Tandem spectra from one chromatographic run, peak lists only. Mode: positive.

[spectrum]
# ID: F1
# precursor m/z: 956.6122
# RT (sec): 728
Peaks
325.2683; 38
337.2728; 1000
338.2761; 250
339.2809; 58
466.2919; 49
467.2945; 32
478.2913; 354
479.2947; 143
480.2974; 39

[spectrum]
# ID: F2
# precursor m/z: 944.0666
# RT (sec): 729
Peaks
325.2736; 1000
326.2767; 218
327.2790; 74
337.2725; 260
338.2768; 108
466.2915; 206
467.2931; 50
478.2889; 102

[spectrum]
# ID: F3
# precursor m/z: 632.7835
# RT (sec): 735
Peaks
222.0952; 98
250.1256; 1000
251.1287; 161
278.1200; 304
354.1875; 62
396.1974; 78
414.2093; 74
424.1941; 75
442.2029; 164
443.2056; 48
460.2141; 173
560.3171; 102
578.3268; 105
579.3309; 56
596.3388; 214
597.3419; 76
614.3470; 146
615.3514; 72

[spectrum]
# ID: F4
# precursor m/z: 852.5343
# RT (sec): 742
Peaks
198.0501; 31
216.0630; 56
251.2356; 33
294.2783; 72
325.2729; 1000
326.2758; 234
337.2728; 37
405.2383; 51
426.2108; 33
448.2814; 88
449.2881; 54
466.2903; 498
467.2972; 113
478.2913; 72

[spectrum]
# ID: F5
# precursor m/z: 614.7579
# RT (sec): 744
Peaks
250.1255; 1000
251.1270; 209
266.1202; 111
268.1357; 88
278.1209; 211
354.1867; 141
358.1813; 92
372.1973; 216
396.1987; 107
442.2034; 160
460.2149; 130
466.2924; 245
478.2909; 958
479.2961; 181
578.3270; 275
579.3312; 116
596.3375; 362
597.3420; 238

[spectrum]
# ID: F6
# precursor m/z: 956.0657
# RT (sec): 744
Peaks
306.2778; 35
337.2727; 483
338.2757; 106
460.2808; 164
461.2835; 74
478.2918; 1000
479.2943; 293
480.2971; 61

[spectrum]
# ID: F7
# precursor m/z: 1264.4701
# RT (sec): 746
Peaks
460.2138; 40
578.3277; 87
596.3398; 669
597.3423; 254
598.3411; 74
614.3508; 1000
615.3535; 382
616.3522; 103

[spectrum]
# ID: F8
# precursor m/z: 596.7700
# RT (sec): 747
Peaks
222.1301; 105
250.1251; 1000
251.1280; 141
252.1202; 75
262.1228; 75
268.1357; 104
278.1194; 276
279.1238; 72
354.1875; 142
355.1888; 111
358.1785; 75
372.1990; 188
396.1947; 70
442.2054; 92
444.2210; 99
578.3266; 274
578.5201; 81
579.3322; 140

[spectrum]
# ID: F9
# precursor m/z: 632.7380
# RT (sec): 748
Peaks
250.1263; 1000
251.1289; 127
266.1201; 55
268.1356; 60
278.1206; 216
354.1882; 100
372.1985; 105
396.1976; 62
414.2086; 62
442.2036; 99
460.2145; 165
560.3175; 67
578.3289; 185
579.3317; 65
596.3399; 323
597.3425; 113
614.3506; 270
615.3531; 100

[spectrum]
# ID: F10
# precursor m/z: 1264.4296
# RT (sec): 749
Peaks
250.1257; 69
460.2134; 54
560.3168; 38
578.3279; 113
579.3312; 43
596.3394; 682
597.3414; 258
598.3416; 74
614.3499; 1000
615.3525; 361
616.3508; 99

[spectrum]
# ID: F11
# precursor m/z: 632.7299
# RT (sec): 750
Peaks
250.1259; 1000
251.1284; 152
268.1360; 68
278.1204; 263
354.1879; 120
372.1983; 134
396.1983; 72
414.2091; 108
442.2034; 122
460.2142; 205
461.2170; 56
560.3171; 73
578.3281; 218
579.3321; 82
596.3393; 379
597.3422; 165
614.3495; 369
615.3521; 127

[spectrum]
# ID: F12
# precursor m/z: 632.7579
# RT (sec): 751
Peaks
250.1258; 1000
251.1287; 164
266.1199; 89
268.1353; 83
278.1203; 255
354.1884; 137
372.1975; 163
396.1976; 95
414.2088; 82
442.2029; 142
460.2132; 227
560.3184; 87
578.3270; 246
579.3307; 98
596.3387; 389
597.3412; 173
614.3486; 351
615.3519; 153

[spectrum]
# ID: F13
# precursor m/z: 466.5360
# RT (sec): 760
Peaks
294.2781; 144
325.2732; 1000
326.2758; 245

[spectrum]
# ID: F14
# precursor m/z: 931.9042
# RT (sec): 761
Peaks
216.0621; 58
294.2787; 118
295.2803; 34
313.2737; 33
325.2728; 727
326.2762; 211
327.2788; 36
405.2372; 66
448.2812; 223
449.2854; 66
466.2910; 1000
467.2943; 280
468.2954; 48

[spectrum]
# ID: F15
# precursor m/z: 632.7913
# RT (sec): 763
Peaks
250.1252; 1000
251.1281; 131
266.1216; 98
268.1356; 102
278.1203; 323
354.1874; 178
372.1995; 134
396.1984; 116
414.2087; 129
442.2024; 218
460.2127; 245
578.3270; 233
579.3333; 104
596.3378; 314
597.3406; 100
614.3479; 451
615.3529; 172
616.3508; 95

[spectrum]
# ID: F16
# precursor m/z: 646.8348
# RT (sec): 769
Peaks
250.1257; 1000
251.1287; 166
266.1207; 75
268.1353; 65
278.1197; 212
368.2028; 112
386.2131; 122
410.2126; 86
428.2242; 71
456.2184; 107
474.2292; 211
486.2652; 59
592.3439; 239
593.3470; 114
610.3544; 366
611.3556; 170
628.3651; 258
629.3661; 137

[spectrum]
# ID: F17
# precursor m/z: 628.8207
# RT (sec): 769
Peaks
250.1255; 1000
251.1288; 136
266.1215; 104
268.1357; 100
278.1207; 251
288.1406; 93
368.2028; 81
386.2138; 122
410.2116; 82
428.2238; 120
456.2215; 107
474.2293; 135
475.2331; 83
574.3331; 97
592.3430; 254
593.3470; 114
610.3527; 420
611.3566; 146

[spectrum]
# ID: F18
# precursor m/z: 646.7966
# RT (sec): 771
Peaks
250.1261; 1000
251.1285; 178
266.1206; 62
268.1366; 66
278.1205; 157
368.2024; 87
386.2138; 98
410.2143; 103
428.2252; 78
456.2182; 101
474.2299; 174
574.3331; 86
592.3432; 217
593.3475; 115
610.3553; 405
611.3571; 201
628.3650; 297
629.3675; 117

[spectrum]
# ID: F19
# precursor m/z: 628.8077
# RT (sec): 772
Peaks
250.1256; 1000
251.1284; 229
278.1215; 237
368.2041; 130
386.2166; 82
398.2111; 88
428.2247; 93
446.2380; 86
456.2199; 102
474.2287; 158
486.2653; 133
574.3336; 135
575.3372; 89
592.3433; 277
593.3478; 197
610.3534; 410
611.3563; 182
612.3566; 93

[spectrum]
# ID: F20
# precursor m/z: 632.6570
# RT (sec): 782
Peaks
222.0935; 134
250.1257; 1000
251.1284; 214
252.1213; 97
278.1208; 300
354.1877; 82
355.1910; 66
372.1989; 99
382.1822; 64
424.1921; 114
442.2057; 160
460.2139; 214
560.3167; 100
578.3290; 218
596.3375; 233
597.3365; 67
614.3469; 190
615.3537; 92

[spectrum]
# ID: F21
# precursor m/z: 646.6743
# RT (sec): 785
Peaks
250.1257; 497
264.1410; 1000
265.1432; 176
278.1207; 113
292.1355; 269
368.2033; 208
372.1985; 116
386.2148; 164
410.2153; 215
456.2180; 251
474.2289; 323
592.3430; 357
593.3489; 132
610.3526; 699
611.3572; 211
612.3591; 113
628.3636; 496
629.3682; 354

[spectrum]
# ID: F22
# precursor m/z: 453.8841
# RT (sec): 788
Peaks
155.0123; 44
282.2785; 1000
283.2824; 180
299.2575; 260
300.2626; 35

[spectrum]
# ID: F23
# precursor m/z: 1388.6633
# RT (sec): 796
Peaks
193.1584; 251
259.2061; 139
325.1784; 187
343.1891; 347
361.2008; 195
421.2712; 319
439.2826; 926
440.2858; 297
455.2785; 206
457.2927; 1000
458.2976; 302
817.4855; 140
895.5723; 338
896.5750; 140
913.5804; 548
914.5855; 286
931.5899; 279
932.5922; 159

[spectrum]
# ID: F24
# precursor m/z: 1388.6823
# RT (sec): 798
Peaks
193.1586; 162
343.1874; 182
344.1956; 148
361.2000; 135
421.2722; 277
439.2826; 685
440.2882; 379
455.2771; 153
457.2936; 1000
458.2952; 233
817.4825; 137
877.5588; 135
895.5645; 208
896.5717; 231
913.5784; 328
914.5818; 236
931.5939; 237
932.5963; 134

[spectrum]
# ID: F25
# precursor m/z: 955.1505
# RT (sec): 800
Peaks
216.0634; 56
308.2917; 73
311.2565; 58
339.2888; 566
340.2918; 154
419.2564; 70
462.2954; 229
463.2988; 57
464.3006; 35
480.3064; 1000
481.3108; 239
482.3124; 65
497.2862; 40

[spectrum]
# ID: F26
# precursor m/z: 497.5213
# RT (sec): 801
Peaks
233.2260; 74
325.2724; 1000
326.2763; 297
339.2920; 38
365.2440; 68
401.1925; 202
402.1947; 57
480.3075; 45

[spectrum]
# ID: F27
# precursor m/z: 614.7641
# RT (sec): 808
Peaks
250.1253; 883
251.1264; 102
268.1354; 185
278.1199; 258
296.1319; 75
298.2731; 303
320.2550; 1000
321.2591; 92
372.1993; 70
442.2039; 180
443.2087; 63
460.2135; 415
461.2188; 130
462.2113; 70
578.3275; 113
596.3391; 553
597.3417; 278
598.3392; 106

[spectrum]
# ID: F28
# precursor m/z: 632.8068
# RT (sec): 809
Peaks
250.1261; 1000
251.1286; 181
252.1222; 54
266.1201; 61
268.1365; 243
278.1205; 209
372.1985; 54
442.2036; 224
443.2065; 58
460.2144; 432
461.2166; 111
578.3276; 123
579.3312; 53
596.3401; 559
597.3426; 251
598.3422; 59
614.3496; 248
615.3522; 105

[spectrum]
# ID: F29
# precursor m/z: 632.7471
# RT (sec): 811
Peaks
250.1264; 1000
251.1291; 129
266.1206; 53
268.1364; 203
278.1208; 201
296.1311; 40
372.1984; 49
442.2042; 203
443.2066; 48
460.2154; 386
461.2174; 107
578.3290; 114
579.3322; 46
596.3405; 504
597.3431; 193
598.3428; 67
614.3505; 228
615.3535; 93

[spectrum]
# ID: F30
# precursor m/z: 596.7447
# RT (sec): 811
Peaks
250.1258; 1000
251.1292; 150
266.1190; 90
268.1356; 188
278.1206; 260
279.1245; 99
293.1913; 117
372.1953; 124
430.1978; 101
442.2043; 420
443.2069; 120
444.2159; 89
460.2133; 624
461.2181; 206
462.2153; 141
560.3170; 218
578.3275; 629
579.3299; 126

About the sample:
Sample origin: Sorangium cellulosum
MS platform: maXis 4G
Strain: So ceGT47
Medium: P medium
Extract: culture extract
Method: SPL-MS2
Dataset: Sorangium cellulosum So ce38 and So ceGT47, various media, auto-MS2 and SPL-MS2
